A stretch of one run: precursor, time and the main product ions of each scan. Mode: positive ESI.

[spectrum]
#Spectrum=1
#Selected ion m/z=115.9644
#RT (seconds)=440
#,m/z,int (%)
1,74.9382,57
2,75.0267,24
3,92.9486,41
4,93.0372,100
5,110.9590,13
6,115.9644,19

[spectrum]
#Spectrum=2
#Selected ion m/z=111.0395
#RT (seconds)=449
#,m/z,int (%)
1,88.0048,100
2,97.0100,60

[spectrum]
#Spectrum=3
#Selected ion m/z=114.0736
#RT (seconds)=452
#,m/z,int (%)
1,72.9378,34
2,73.0475,24
3,90.9482,23
4,91.0579,100
5,93.0371,4
6,108.9586,9
7,114.0738,4

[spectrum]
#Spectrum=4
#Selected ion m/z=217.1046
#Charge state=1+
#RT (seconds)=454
#,m/z,int (%)
1,96.9956,6
2,157.0287,2
3,157.0414,13
4,158.0295,6
5,170.9633,7
6,188.9749,6
7,192.8464,1
8,193.9468,2
9,217.1049,100

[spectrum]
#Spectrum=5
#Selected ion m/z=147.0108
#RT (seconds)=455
#,m/z,int (%)
1,87.9451,14
2,91.0548,21
3,95.0164,20
4,96.9957,58
5,105.9555,25
6,115.0060,16
7,119.0494,47
8,122.0193,4
9,123.9654,100
10,124.0152,54
11,128.9713,24
12,137.0266,23
13,142.0257,13

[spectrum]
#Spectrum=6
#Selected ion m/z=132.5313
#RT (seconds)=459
#,m/z,int (%)
1,71.9301,9
2,72.9378,26
3,88.0049,11
4,89.0026,100
5,89.9405,4
6,90.9483,18
7,97.0099,9
8,98.0078,71
9,99.0038,6
10,100.0149,5
11,101.0116,4
12,107.0130,4
13,107.9508,9
14,108.9588,7
15,112.0184,5
16,113.9640,13
17,117.9599,25
18,118.9677,5
19,122.0196,8
20,125.9613,15
21,126.9617,8

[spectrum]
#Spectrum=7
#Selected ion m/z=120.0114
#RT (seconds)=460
#,m/z,int (%)
1,78.9312,12
2,78.9978,5
3,96.9416,7
4,96.9957,100
5,97.0081,31
6,102.0919,4
7,115.0061,17
8,120.0115,12

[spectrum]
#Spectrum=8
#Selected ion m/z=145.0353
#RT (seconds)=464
#,m/z,int (%)
1,97.0081,14
2,99.0446,6
3,100.0762,5
4,121.9664,19
5,122.0195,100

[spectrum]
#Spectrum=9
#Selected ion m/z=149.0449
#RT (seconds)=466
#,m/z,int (%)
1,71.9300,26
2,72.9378,9
3,89.9404,26
4,90.9482,6
5,107.9508,42
6,125.9612,100
7,130.9665,43

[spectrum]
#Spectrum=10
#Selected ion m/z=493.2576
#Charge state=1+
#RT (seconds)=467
#,m/z,int (%)
1,96.9956,7
2,163.1114,6
3,191.1069,11
4,219.1021,5
5,266.1733,5
6,276.1606,5
7,294.1702,22
8,386.1998,5
9,414.1935,8
10,432.2049,100
11,493.2579,62

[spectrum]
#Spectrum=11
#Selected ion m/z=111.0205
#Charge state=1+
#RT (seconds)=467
#,m/z,int (%)
1,79.0184,4
2,88.0048,100
3,97.0100,56

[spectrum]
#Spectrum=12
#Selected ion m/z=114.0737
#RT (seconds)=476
#,m/z,int (%)
1,72.9378,17
2,73.0475,25
3,90.9482,12
4,91.0579,100
5,108.9586,4
6,114.0738,4

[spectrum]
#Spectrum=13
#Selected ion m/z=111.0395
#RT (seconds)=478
#,m/z,int (%)
1,88.0048,100
2,97.0100,56

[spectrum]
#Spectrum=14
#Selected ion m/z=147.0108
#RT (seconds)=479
#,m/z,int (%)
1,87.9448,7
2,91.0548,23
3,95.0165,31
4,96.9957,100
5,105.9553,12
6,115.0061,20
7,119.0495,44
8,120.0115,5
9,123.9650,60
10,124.0152,34
11,128.9715,10
12,137.0266,43
13,142.0261,7
14,147.0108,6

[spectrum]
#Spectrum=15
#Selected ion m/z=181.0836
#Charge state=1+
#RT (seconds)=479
#,m/z,int (%)
1,74.0971,7
2,93.0705,4
3,98.9619,5
4,111.9686,5
5,116.9723,100
6,123.0419,89
7,135.0809,4
8,139.9884,26
9,140.0684,35
10,148.9622,6
11,181.0839,59

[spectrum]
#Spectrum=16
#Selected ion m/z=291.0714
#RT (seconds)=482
#,m/z,int (%)
1,174.9725,5
2,220.9791,23
3,238.9895,100
4,249.0246,27
5,257.0000,19
6,263.0261,17
7,273.0607,19
8,281.0365,6

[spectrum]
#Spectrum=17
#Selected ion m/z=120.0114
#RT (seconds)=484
#,m/z,int (%)
1,78.9312,5
2,96.9417,5
3,96.9957,100
4,115.0061,17
5,120.0115,13

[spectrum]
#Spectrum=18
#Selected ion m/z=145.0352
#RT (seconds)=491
#,m/z,int (%)
1,97.0082,15
2,99.0447,6
3,100.0762,4
4,121.9665,28
5,122.0196,100
6,145.0354,4

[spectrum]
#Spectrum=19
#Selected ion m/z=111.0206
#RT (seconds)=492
#,m/z,int (%)
1,88.0048,100
2,97.0100,50

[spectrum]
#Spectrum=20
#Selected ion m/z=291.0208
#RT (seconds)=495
#,m/z,int (%)
1,174.9728,5
2,220.9790,25
3,238.9895,100
4,249.0246,36
5,257.0001,19
6,263.0260,18
7,273.0606,23
8,281.0369,6

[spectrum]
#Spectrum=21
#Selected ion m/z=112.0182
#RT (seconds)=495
#,m/z,int (%)
1,70.9425,6
2,88.0048,6
3,89.0025,100
4,98.0078,59

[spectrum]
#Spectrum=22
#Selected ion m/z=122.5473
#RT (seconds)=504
#,m/z,int (%)
1,70.0133,21
2,79.0185,100
3,88.0238,38

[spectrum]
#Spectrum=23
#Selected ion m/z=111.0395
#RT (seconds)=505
#,m/z,int (%)
1,88.0048,100
2,97.0100,49

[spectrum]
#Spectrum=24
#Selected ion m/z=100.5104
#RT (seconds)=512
#,m/z,int (%)
1,89.0025,100
2,98.0078,54

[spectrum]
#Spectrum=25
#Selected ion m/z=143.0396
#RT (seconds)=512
#,m/z,int (%)
1,70.0133,14
2,79.0186,100
3,88.0238,46
4,97.0081,10
5,118.9678,8
6,120.0239,31

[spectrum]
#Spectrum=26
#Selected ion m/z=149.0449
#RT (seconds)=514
#,m/z,int (%)
1,71.9300,24
2,72.9379,10
3,73.0474,4
4,75.0266,4
5,89.9405,26
6,90.9483,5
7,91.0580,19
8,93.0373,11
9,107.9508,43
10,121.0289,7
11,125.9612,100
12,130.9666,41
13,149.0449,22

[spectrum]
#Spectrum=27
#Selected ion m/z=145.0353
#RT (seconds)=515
#,m/z,int (%)
1,97.0081,15
2,99.0445,5
3,100.0761,4
4,121.9664,37
5,122.0195,100
6,145.0354,4

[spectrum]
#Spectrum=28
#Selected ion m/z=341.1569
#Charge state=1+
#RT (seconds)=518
#,m/z,int (%)
1,88.9443,3
2,97.0656,5
3,139.0372,4
4,163.0325,12
5,164.0404,18
6,165.0484,21
7,197.0788,33
8,235.1322,6
9,253.1416,19
10,253.1649,3
11,295.1520,3
12,320.9518,3
13,323.1207,58
14,327.9937,3
15,341.1593,100

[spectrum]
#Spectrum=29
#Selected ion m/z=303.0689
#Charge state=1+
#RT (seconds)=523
#,m/z,int (%)
1,77.0432,3
2,92.0856,3
3,109.0654,5
4,155.1068,7
5,183.1013,8
6,240.9664,6
7,241.9650,11
8,264.9809,14
9,297.0038,5
10,303.0689,100

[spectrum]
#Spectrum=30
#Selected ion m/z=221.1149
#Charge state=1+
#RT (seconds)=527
#,m/z,int (%)
1,90.9772,21
2,104.1210,2
3,115.8396,2
4,121.9812,1
5,123.0423,3
6,133.1013,2
7,156.9695,2
8,174.9857,4
9,175.0281,5
10,177.0898,2
11,179.1075,2
12,198.0012,3
13,221.1150,100

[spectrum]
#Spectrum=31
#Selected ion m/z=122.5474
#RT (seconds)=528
#,m/z,int (%)
1,70.0133,21
2,79.0185,100
3,88.0237,35

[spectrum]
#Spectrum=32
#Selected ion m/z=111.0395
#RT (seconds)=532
#,m/z,int (%)
1,88.0048,100
2,93.0704,9
3,97.0100,47

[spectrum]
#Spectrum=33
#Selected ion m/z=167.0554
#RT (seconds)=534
#,m/z,int (%)
1,84.9603,100
2,102.9707,33
3,107.0858,5
4,120.9811,28
5,121.1015,5
6,143.9969,9
7,149.0449,13
8,151.0242,6
9,167.0556,52

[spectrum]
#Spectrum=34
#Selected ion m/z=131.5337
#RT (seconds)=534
#,m/z,int (%)
1,71.9300,6
2,72.9378,4
3,88.0048,100
4,97.0100,51
5,107.9508,5
6,111.0206,4
7,115.9644,24
8,116.9724,6
9,125.9612,10

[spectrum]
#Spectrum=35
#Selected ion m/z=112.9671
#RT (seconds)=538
#,m/z,int (%)
1,71.9300,61
2,71.9409,100
3,72.9378,7
4,89.0025,10
5,89.9514,22
6,90.0013,46
7,90.9482,6
8,96.0812,10
9,98.0079,4
10,99.0065,30
11,107.9619,6
12,112.9671,8

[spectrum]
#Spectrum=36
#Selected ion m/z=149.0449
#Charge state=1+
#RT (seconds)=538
#,m/z,int (%)
1,71.9300,23
2,72.9378,9
3,89.9404,24
4,90.9482,5
5,91.0584,8
6,93.0704,4
7,107.0859,5
8,107.9509,44
9,121.0286,14
10,121.0763,4
11,125.9612,100
12,130.9666,45
13,131.0494,4
14,149.0451,13

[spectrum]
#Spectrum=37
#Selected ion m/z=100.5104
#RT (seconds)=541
#,m/z,int (%)
1,89.0025,100
2,98.0078,58

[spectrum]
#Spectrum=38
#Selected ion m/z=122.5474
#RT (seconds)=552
#,m/z,int (%)
1,70.0133,24
2,79.0185,100
3,88.0237,31

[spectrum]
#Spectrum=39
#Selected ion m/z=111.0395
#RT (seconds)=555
#,m/z,int (%)
1,88.0048,100
2,97.0100,45

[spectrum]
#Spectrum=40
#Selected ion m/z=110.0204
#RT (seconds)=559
#,m/z,int (%)
1,72.9378,4
2,77.9994,12
3,87.0046,100
4,90.9482,5
5,96.0098,8

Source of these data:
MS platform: Q Exactive
Sample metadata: run type: blank
Study: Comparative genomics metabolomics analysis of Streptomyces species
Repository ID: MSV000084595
